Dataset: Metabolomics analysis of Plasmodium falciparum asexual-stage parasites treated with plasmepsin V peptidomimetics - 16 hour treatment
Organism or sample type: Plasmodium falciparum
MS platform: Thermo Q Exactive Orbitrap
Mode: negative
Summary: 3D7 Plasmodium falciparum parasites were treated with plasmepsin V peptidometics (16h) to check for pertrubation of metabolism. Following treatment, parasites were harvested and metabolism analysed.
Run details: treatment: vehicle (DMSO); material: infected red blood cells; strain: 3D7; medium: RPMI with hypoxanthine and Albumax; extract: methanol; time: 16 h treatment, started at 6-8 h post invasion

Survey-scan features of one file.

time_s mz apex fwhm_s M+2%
769 404.094 5.5e4 10 -
770 201.038 1.9e5 27 -
770 218.023 1.4e5 19 -
770 629.378 7.6e4 25 -
770 241.031 5.7e4 25 -
770 179.040 5.0e4 21 -
771 348.006 1.7e5 24 -
771 258.015 1.1e5 18 -
771 413.978 9.3e4 27 -
772 323.987 1.1e5 19 -
772 407.961 9.3e4 21 -
772 447.953 6.8e4 26 -
772 431.154 5.4e4 12 -
774 429.952 6.1e4 14 -
775 363.980 5.7e4 14 -
778 211.002 2.8e5 15 -
778 364.119 4.9e4 18 -
779 178.044 7.9e4 26 -
779 394.851 5.8e4 23 -
781 350.871 6.4e4 25 -
782 90.971 2.1e5 60 -
782 262.907 1.5e5 26 -
782 328.879 1.4e5 26 -
782 307.003 4.9e4 13 -
783 236.078 1.3e5 13 -
783 87.009 9.5e4 29 -
783 325.116 5.4e4 14 -
784 176.057 5.3e4 15 -
785 418.035 5.4e4 15 -
785 263.077 5.1e4 15 -
786 281.088 8.1e4 16 -
787 312.070 2.5e5 14 -
787 288.120 1.2e5 14 -
787 434.005 5.0e4 13 -
788 334.052 8.3e4 14 -
789 90.971 2.1e5 13 -
790 310.878 1.2e5 29 -
790 382.136 8.5e4 16 -
790 256.891 7.7e4 30 -
791 352.082 6.7e4 12 -
791 166.044 6.5e4 15 -
791 328.044 6.0e4 14 -
791 172.958 5.6e4 58 -
792 410.825 7.1e4 26 -
793 227.079 1.1e5 14 -
793 304.860 5.9e4 20 -
794 278.882 7.6e4 27 -
795 344.853 9.9e4 29 -
795 360.827 7.2e4 21 -
795 322.872 5.5e4 24 -
796 244.906 2.2e5 31 -
796 260.880 1.7e5 23 -
797 244.167 6.8e4 17 -
798 138.942 2.6e5 32 -
798 182.931 1.2e5 34 -
798 156.952 8.9e4 25 -
799 238.889 2.5e5 28 -
799 326.852 9.9e4 22 -
799 89.024 7.1e4 26 -
799 426.800 5.8e4 20 -
799 351.060 5.4e4 15 -
800 228.099 1.2e5 16 -
800 275.075 5.6e4 12 -
800 333.050 5.2e4 13 -
800 113.025 5.0e4 21 -
801 175.073 1.8e5 17 -
801 139.040 9.4e4 16 -
801 266.011 8.0e4 32 -
802 172.917 2.6e5 31 -
802 200.942 1.4e5 31 -
802 254.863 9.0e4 26 -
802 342.826 5.2e4 20 -
802 222.885 4.9e4 21 -
803 253.093 2.8e5 15 -
803 368.038 1.9e5 14 -
803 245.078 1.1e5 15 -
803 143.035 8.6e4 25 -
803 405.994 6.8e4 12 -
806 384.012 1.7e5 13 -
806 96.970 9.5e4 60 -
806 154.916 8.3e4 27 -
806 617.355 6.0e4 50 -
807 134.047 7.4e4 16 -
807 276.854 5.7e4 20 -
809 198.906 8.0e4 25 -
810 722.039 7.7e4 11 -
810 724.081 6.8e4 13 -
811 740.052 2.3e5 13 21
811 685.088 1.0e5 13 -
811 840.010 7.0e4 12 -
812 778.007 6.6e4 13 20
813 248.033 1.9e5 16 -
813 562.036 1.7e5 15 -
813 665.111 1.1e5 13 -
813 215.033 8.6e4 14 -
813 1012.637 5.8e4 10 -
814 125.900 1.3e5 182 -
814 115.077 5.7e4 65 -
814 756.025 2.2e5 13 38
814 236.861 1.1e5 23 -
814 993.658 9.4e4 7 -
814 95.986 8.2e4 8 -
814 994.161 5.5e4 8 -
814 718.063 5.4e4 10 -
814 873.192 5.2e4 12 -
814 227.202 5.1e4 102 -
815 89.024 5.7e4 4 -
817 203.054 2.1e5 14 -
817 259.021 1.0e5 12 -
817 347.120 9.4e4 21 -
817 773.991 5.2e4 7 -
817 233.007 5.1e4 10 -
818 844.185 2.5e5 10 -
818 237.029 9.0e4 14 -
818 195.075 5.4e4 21 -
819 736.035 2.2e5 11 -
819 720.062 1.1e5 10 -
819 882.141 8.9e4 11 -
819 918.116 8.3e4 9 -
819 318.984 5.0e4 10 -
820 211.002 1.8e5 16 -
820 181.055 1.0e5 9 -
820 276.987 8.6e4 10 -
820 181.103 6.0e4 6 -
820 274.994 5.7e4 9 -
820 195.086 5.5e4 7 -
820 793.985 5.3e4 17 -
821 576.031 1.4e5 10 -
821 363.151 9.8e4 10 -
821 217.090 7.7e4 4 -
821 195.036 7.4e4 11 -
821 139.976 7.1e4 16 -
821 212.875 6.1e4 6 -
822 255.005 3.1e5 11 40
822 217.012 1.5e5 3 -
822 163.061 1.2e5 18 -
822 738.034 1.0e5 11 -
822 328.937 7.9e4 10 -
822 195.021 7.1e4 5 -
822 312.964 7.1e4 5 -
822 437.083 5.5e4 5 -
822 253.010 5.3e4 8 -
822 294.958 5.3e4 7 -
823 224.056 2.0e5 19 -
823 239.031 1.3e5 14 -
823 292.961 9.7e4 11 -
823 371.137 5.7e4 9 -
824 190.883 6.5e4 10 -
825 231.099 8.3e4 12 -
825 401.126 7.5e4 6 -
825 487.233 7.4e4 16 -
825 89.024 7.2e4 10 -
825 385.116 5.6e4 8 -
826 217.070 3.1e5 16 -
826 399.128 2.0e5 10 -
826 217.007 1.9e5 7 -
826 350.937 8.2e4 9 -
826 181.041 7.0e4 4 -
826 219.004 6.7e4 6 -
826 132.900 5.2e4 10 -
826 404.867 5.1e4 8 -
827 217.084 2.7e5 8 -
827 292.978 2.1e5 10 -
827 268.984 9.7e4 10 -
827 181.099 9.6e4 6 -
827 348.940 8.5e4 8 -
827 424.869 7.5e4 10 -
827 330.935 7.4e4 10 -
827 265.033 5.4e4 10 -
828 160.842 2.4e5 5 -
828 162.839 2.4e5 4 -
828 364.914 1.9e5 10 -
828 442.841 8.4e4 9 -
828 300.750 6.8e4 8 -
828 219.017 5.6e4 8 -
828 426.867 5.3e4 10 -
828 171.066 4.8e4 9 -
829 290.982 2.6e5 11 -
829 440.843 1.4e5 9 -
829 430.043 1.3e5 13 -
829 195.032 9.8e4 21 -
829 96.963 8.3e4 15 -
829 294.975 6.1e4 7 -
829 302.746 5.9e4 14 -
830 92.928 2.2e5 9 -
830 366.912 2.1e5 10 -
830 228.099 1.5e5 16 -
830 368.909 1.1e5 10 -
830 168.858 1.1e5 18 -
830 438.846 9.6e4 9 -
830 92.933 8.8e4 6 -
830 149.009 7.2e4 26 -
830 219.074 6.3e4 11 -
830 422.873 5.0e4 9 -
831 509.080 1.6e5 12 -
831 533.106 9.8e4 15 -
831 207.068 5.6e4 11 -
831 514.775 5.5e4 7 -
832 189.088 1.9e5 17 -
832 171.006 1.2e5 13 -
